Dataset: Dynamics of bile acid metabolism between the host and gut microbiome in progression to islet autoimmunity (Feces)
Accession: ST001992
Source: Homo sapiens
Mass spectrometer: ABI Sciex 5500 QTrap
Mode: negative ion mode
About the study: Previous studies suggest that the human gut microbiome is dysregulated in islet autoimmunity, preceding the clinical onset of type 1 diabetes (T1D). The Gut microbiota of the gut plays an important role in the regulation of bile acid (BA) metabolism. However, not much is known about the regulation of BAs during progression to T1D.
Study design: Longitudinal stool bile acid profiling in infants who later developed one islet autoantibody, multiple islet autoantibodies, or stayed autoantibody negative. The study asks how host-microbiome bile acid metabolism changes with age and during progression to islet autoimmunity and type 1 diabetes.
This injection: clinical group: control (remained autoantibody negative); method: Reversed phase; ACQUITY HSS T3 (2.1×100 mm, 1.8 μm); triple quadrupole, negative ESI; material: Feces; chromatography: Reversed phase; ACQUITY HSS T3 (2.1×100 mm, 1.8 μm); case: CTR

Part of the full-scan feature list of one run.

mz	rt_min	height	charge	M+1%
106.903	4.27	2.0e1	-	-
106.902	4.48	4.0e1	-	-
106.905	4.65	3.8e1	-	-
106.903	4.69	2.7e1	-	-
106.905	4.96	5.2e1	-	-
80.002	5.53	5.1e1	-	-
74.008	6.43	3.6e1	-	-
106.900	6.55	7.4e1	-	-
74.010	6.78	3.1e1	-	-
80.003	6.81	3.6e1	-	-
80.003	6.98	3.6e1	-	-
80.004	7.23	5.3e1	-	-
74.011	7.49	2.3e1	-	-
80.005	7.88	3.8e1	-	-
74.012	7.95	3.1e1	-	-
80.005	8.06	5.8e1	-	-
80.005	8.65	5.8e1	-	-
123.100	9.37	5.3e1	-	-
124.002	9.77	2.4e1	-	-
389.200	10.41	5.3e1	-	-
391.305	10.65	6.8e2	-	-
389.200	10.71	5.3e1	-	-
347.100	11.12	4.7e1	-	-
395.300	11.29	5.3e3	-	-
391.303	11.38	1.5e3	-	-
391.305	11.41	9.2e2	-	-
347.100	11.67	4.7e1	-	-
391.307	12.37	7.2e2	-	-
391.306	12.45	6.8e2	-	-
389.300	12.77	1.9e3	-	-
391.308	12.81	6.5e2	-	-
